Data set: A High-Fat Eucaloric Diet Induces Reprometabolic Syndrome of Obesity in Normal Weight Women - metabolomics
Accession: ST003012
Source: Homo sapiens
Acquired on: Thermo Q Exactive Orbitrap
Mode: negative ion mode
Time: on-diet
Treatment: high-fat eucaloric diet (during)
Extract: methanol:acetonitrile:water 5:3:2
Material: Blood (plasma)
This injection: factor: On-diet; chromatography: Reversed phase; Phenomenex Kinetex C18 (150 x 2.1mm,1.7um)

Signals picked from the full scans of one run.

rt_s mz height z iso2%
219 147.030 1.5e6 1 -
219 124.014 1.1e6 - -
219 120.019 9.5e5 1 -
219 93.008 9.2e5 - -
219 117.019 8.6e5 - -
220 83.024 1.1e7 - -
221 106.040 8.9e7 - -
221 107.035 1.2e7 1 -
221 92.024 3.6e6 - -
221 99.019 1.7e6 - -
221 108.019 1.3e6 1 -
221 104.024 9.6e5 - -
221 115.014 8.4e5 - -
221 66.008 7.4e5 - -
221 94.003 4.9e5 - -
221 158.046 1.2e6 - -
222 100.998 1.7e6 - -
222 159.030 4.9e5 - -
223 83.024 1.2e7 - -
223 106.040 6.9e7 - -
224 83.024 1.2e7 - -
224 158.938 3.5e6 1 -
224 99.924 5.8e5 - -
225 117.927 8.9e6 1 1
225 114.933 3.9e6 - -
225 116.927 7.6e7 1 3
226 766.540 1.3e6 - -
226 774.545 1.0e6 1 -
226 750.545 6.6e5 1 -
227 840.577 1.8e6 1 14
227 767.543 6.5e5 1 -
227 866.592 4.7e5 1 20
227 826.562 2.8e6 1 15
227 519.391 8.1e5 - -
227 852.577 7.0e5 1 17
227 850.561 6.5e5 1 -
227 184.915 5.3e5 - -
228 112.984 5.2e6 1 1
228 128.034 2.5e6 - -
228 100.932 2.2e6 - -
228 144.922 1.2e6 - -
228 115.919 7.4e5 - -
228 87.007 6.0e5 - -
228 343.995 1.5e6 1 -
228 127.000 3.0e6 1 -
228 566.347 6.2e5 1 -
229 121.028 1.3e6 - -
229 88.003 8.6e5 - -
229 568.363 5.5e5 1 6
229 141.016 4.1e6 1 -
229 517.245 1.2e6 1 -
229 834.530 5.0e5 1 15
229 158.938 2.8e6 1 -
229 580.363 6.5e5 1 -
229 135.970 6.4e5 - -
229 582.379 5.1e5 1 9
230 194.905 2.8e6 - -
230 195.905 4.5e5 1 -
230 173.104 5.8e5 1 -
231 155.001 1.9e6 - -
231 83.024 4.2e6 - -
231 145.097 5.3e5 - -
231 521.276 4.9e5 1 -
232 107.035 7.1e5 - -
232 119.034 5.0e5 - -
232 155.001 2.3e6 - -
232 91.029 1.6e6 1 -
232 132.056 1.2e6 1 -
232 130.040 8.8e5 - -
232 145.051 8.0e5 - -
232 157.051 5.3e5 - -
232 159.067 5.3e5 1 -
232 163.062 5.0e5 - -
232 171.067 4.7e5 1 -
232 554.347 1.3e6 1 6
232 389.310 9.6e5 1 -
233 234.976 1.3e6 - -
233 235.974 1.0e6 - -
233 540.331 1.0e6 1 6
233 221.958 4.5e5 - -
233 220.960 5.3e5 - -
233 236.971 5.1e5 - -
235 196.901 9.2e5 1 15
236 83.024 4.5e6 - -
239 96.959 1.8e6 - -
240 89.023 1.7e6 1 -
240 91.029 1.6e6 - -
243 134.893 2.2e6 - -
243 216.853 1.7e6 - -
243 294.831 1.1e6 1 -
243 136.890 6.6e5 - -
246 116.927 2.2e7 - -
247 106.040 5.4e6 - -
247 172.957 2.4e6 - -
247 97.039 1.3e6 1 -
247 96.968 1.0e6 - -
247 136.050 9.2e5 - -
247 122.035 8.9e5 1 -
247 82.028 8.7e5 1 -
247 148.051 8.0e5 1 -
